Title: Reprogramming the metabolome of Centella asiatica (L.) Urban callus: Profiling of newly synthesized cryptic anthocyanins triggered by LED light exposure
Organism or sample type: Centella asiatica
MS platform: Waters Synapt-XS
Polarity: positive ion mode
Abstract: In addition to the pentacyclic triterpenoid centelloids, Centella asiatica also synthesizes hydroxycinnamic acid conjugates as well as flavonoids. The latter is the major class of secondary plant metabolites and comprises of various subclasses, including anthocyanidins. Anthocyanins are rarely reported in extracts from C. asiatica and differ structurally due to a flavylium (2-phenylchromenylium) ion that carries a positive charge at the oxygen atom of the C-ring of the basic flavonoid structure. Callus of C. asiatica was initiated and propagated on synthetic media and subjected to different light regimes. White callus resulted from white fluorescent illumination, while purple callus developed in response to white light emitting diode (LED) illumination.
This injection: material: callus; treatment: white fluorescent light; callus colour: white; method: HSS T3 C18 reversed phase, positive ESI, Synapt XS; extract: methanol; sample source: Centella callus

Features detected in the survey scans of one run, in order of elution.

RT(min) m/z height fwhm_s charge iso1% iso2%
8.27 765.242 2.7e2 2 - - -
8.27 343.175 2.6e2 3 - - -
8.28 800.210 3.0e2 1 1 33 -
8.28 567.179 4.1e2 3 1 40 -
8.29 512.240 2.8e2 3 - - -
8.29 261.150 2.6e2 2 - - -
8.30 195.076 2.7e2 1 - - -
8.30 487.120 3.8e2 2 1 23 -
8.30 463.175 2.9e2 3 1 29 -
8.30 177.068 4.6e2 4 - - -
8.31 286.176 7.2e2 3 1 26 -
8.31 472.179 4.9e2 3 1 27 -
8.31 195.082 3.0e2 3 - - -
8.31 873.283 2.6e2 3 - - -
8.31 247.182 3.4e2 3 - - -
8.31 381.206 3.1e2 3 - - -
8.31 549.168 2.6e2 3 - - -
8.32 477.136 3.0e2 3 - - -
8.32 836.289 2.5e2 3 - - -
8.32 903.279 2.7e2 3 - - -
8.33 412.211 2.6e2 3 1 25 -
8.33 549.158 2.3e2 2 - - -
8.33 505.156 2.9e2 8 - - -
8.34 417.171 4.0e2 3 1 30 -
8.34 267.183 2.4e2 2 - - -
8.34 354.311 3.1e2 9 - - -
8.35 522.235 3.6e2 4 - - -
8.35 187.139 7.9e2 3 - - -
8.35 522.252 3.9e2 4 - - -
8.35 160.125 3.9e2 2 - - -
8.35 279.186 3.9e2 3 - - -
8.35 647.241 3.4e2 3 - - -
8.35 650.205 6.7e2 3 1 32 19
8.35 548.176 2.4e2 2 2 76 -
8.35 474.319 2.4e2 3 2 80 -
8.36 500.160 4.6e2 1 1 27 -
8.37 476.341 4.9e2 2 - - -
8.37 505.164 3.1e2 2 - - -
8.37 486.141 2.4e2 2 - - -
8.37 687.305 4.3e2 3 - - -
